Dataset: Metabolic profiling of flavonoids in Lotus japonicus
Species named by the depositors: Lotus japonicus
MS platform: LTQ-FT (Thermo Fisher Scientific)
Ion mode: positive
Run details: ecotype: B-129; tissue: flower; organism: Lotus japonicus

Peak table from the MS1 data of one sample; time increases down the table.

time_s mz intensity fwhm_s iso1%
2684 1262.088 1.4e5 3 -
2688 1124.747 4.4e5 3 -
2692 271.188 1.8e5 3 3
2693 235.181 2.7e5 3 -
2697 1123.734 6.1e5 4 -
2697 271.188 2.4e5 3 -
2710 1123.646 8.9e5 4 -
2710 609.271 2.0e5 4 30
2711 1123.727 6.7e5 3 65
2716 609.269 1.7e5 3 -
2718 1123.638 7.6e5 6 -
2722 1125.648 1.7e5 4 -
2723 1123.641 6.0e5 5 -
2730 1123.646 5.9e5 4 -
2735 1123.724 4.2e5 3 -
2736 1123.638 6.6e5 5 -
2740 1123.633 6.2e5 4 -
2750 1123.643 7.5e5 3 -
2750 609.265 2.1e5 3 -
2755 235.181 2.1e5 3 -
2757 1123.647 6.6e5 4 -
2758 810.414 1.6e5 729 -
2770 609.267 1.4e5 3 -
2771 1123.632 5.1e5 3 -
2791 1123.630 4.9e5 3 -
2792 1125.654 1.7e5 2 -
2796 1123.643 6.3e5 3 -
2796 651.302 2.3e5 11 39
2798 1118.722 1.5e5 537 -
2798 1123.638 9.1e5 4 -
2804 609.265 1.5e5 3 -
2806 1125.651 2.1e5 4 -
2808 1123.646 6.9e5 3 -
2812 271.188 2.2e5 3 3
2815 609.271 1.6e5 3 -
2816 1123.641 5.4e5 5 -
2827 1123.728 6.0e5 3 -
2830 609.271 1.6e5 4 -
2837 1123.676 9.5e5 322 -
2838 1123.645 7.7e5 4 -
2838 1124.748 5.5e5 3 -
2849 1123.648 7.4e5 4 -
2849 271.188 2.8e5 3 -
2850 1124.747 3.6e5 3 -
2855 609.271 1.6e5 4 -
2858 235.182 1.7e5 3 -
2860 609.270 1.6e5 3 -
2869 235.180 2.0e5 3 -
2873 271.189 2.5e5 3 -
2874 1124.739 3.8e5 4 -
2874 609.268 1.9e5 3 -
2875 1125.683 2.4e5 568 -
2879 609.267 2.0e5 3 -
2880 1123.643 9.1e5 3 -
2889 609.270 2.0e5 3 -
2898 1123.648 8.2e5 4 -
2900 609.272 2.4e5 4 -
2901 810.395 1.2e5 4 -
2902 235.179 2.4e5 3 -
2905 1124.748 3.8e5 3 -
2905 609.271 2.1e5 3 -
2912 271.190 2.6e5 3 -
2915 1123.643 6.8e5 3 -
2915 271.189 2.3e5 3 -
2919 1123.638 6.4e5 5 -
2920 609.271 1.5e5 3 -
2926 1123.647 6.6e5 3 -
2927 609.266 2.1e5 3 -
2928 235.177 1.7e5 4 -
2930 1124.731 5.3e5 3 -
2930 609.304 2.5e5 2 -
2932 235.180 1.8e5 3 -
2936 609.265 2.7e5 3 -
2938 609.265 1.4e5 4 -
2947 1123.637 6.8e5 2 -
2951 1123.639 6.3e5 5 -
2952 1124.680 7.3e5 538 -
2954 1123.728 6.1e5 3 -
2956 1123.648 7.2e5 2 -
2961 271.189 2.5e5 4 -
2961 609.271 2.1e5 3 -
2968 1045.521 7.4e5 14 55
2974 1123.644 5.4e5 4 -
2974 609.266 1.5e5 3 -
2988 609.270 1.4e5 3 -
2999 810.916 1.3e5 727 -
3057 609.273 2.6e5 3 -
3061 1101.695 9.6e5 4 63
3061 609.280 8.1e5 3 35
3061 814.987 5.1e5 2 33
3061 810.413 4.9e5 10 88
3061 818.982 2.6e5 3 -
3061 812.991 2.0e5 2 -
3075 810.915 2.6e5 332 -
3079 810.387 2.5e5 3 -
3079 610.286 1.8e5 4 -
3079 309.997 1.2e5 2 -
3094 810.388 1.9e5 3 -
3106 810.696 7.5e5 3 -
3106 480.987 3.2e5 3 -
3106 478.988 2.1e5 3 -
3111 480.986 1.9e5 2 -
3120 609.270 1.5e5 4 -
3123 609.268 3.0e5 3 -
3126 810.375 1.7e5 2 -
3128 609.251 1.7e5 5 -
3131 609.266 1.9e5 3 -
3131 810.388 1.4e5 3 -
3134 308.001 3.3e5 3 -
3134 816.963 1.8e5 2 -
3134 818.993 1.3e5 2 -
3143 810.396 1.7e5 3 -
3178 609.265 2.0e5 3 -
3178 235.180 1.3e5 3 -
3188 609.267 2.2e5 3 -
3202 480.984 1.5e5 3 -
3216 609.271 2.7e5 3 -
3217 609.283 8.7e5 3 -
3217 810.413 4.6e5 331 27
3217 1163.610 2.7e5 3 -
3217 814.986 2.4e5 49 -
3217 1124.680 1.7e5 3 -
3217 482.978 1.6e5 2 -
3221 609.269 1.9e5 3 -
3231 1102.697 2.4e5 239 37
3242 1101.693 3.3e5 318 -
3253 810.395 1.9e5 3 -
3263 810.374 2.2e5 4 -
3282 816.961 1.4e5 3 -
3282 480.984 1.3e5 3 -
3284 309.997 1.5e5 3 -
3299 307.999 1.7e5 3 -
3299 480.981 1.2e5 3 -
3300 609.264 2.6e5 3 -
3303 480.982 1.4e5 3 12
3306 609.273 4.7e5 4 2
3306 235.182 2.3e5 3 -
3307 816.984 1.3e5 141 -
3310 810.390 1.7e5 5 7
3314 609.253 1.3e5 4 -
3339 810.394 2.3e5 3 -
3339 480.981 1.5e5 3 -
3341 609.271 1.6e5 3 6
3342 480.970 2.1e5 5 -
3346 610.284 1.8e5 4 -
3350 480.986 1.4e5 3 -
3352 609.265 1.9e5 3 -
3364 1101.448 1.3e5 3 -
3365 235.183 1.2e5 3 -
3367 480.984 1.2e5 3 -
3376 810.395 1.9e5 3 -
3381 609.266 2.3e5 3 -
3412 480.984 1.3e5 3 14
3413 609.272 1.7e5 3 -
3418 609.266 1.3e5 3 -
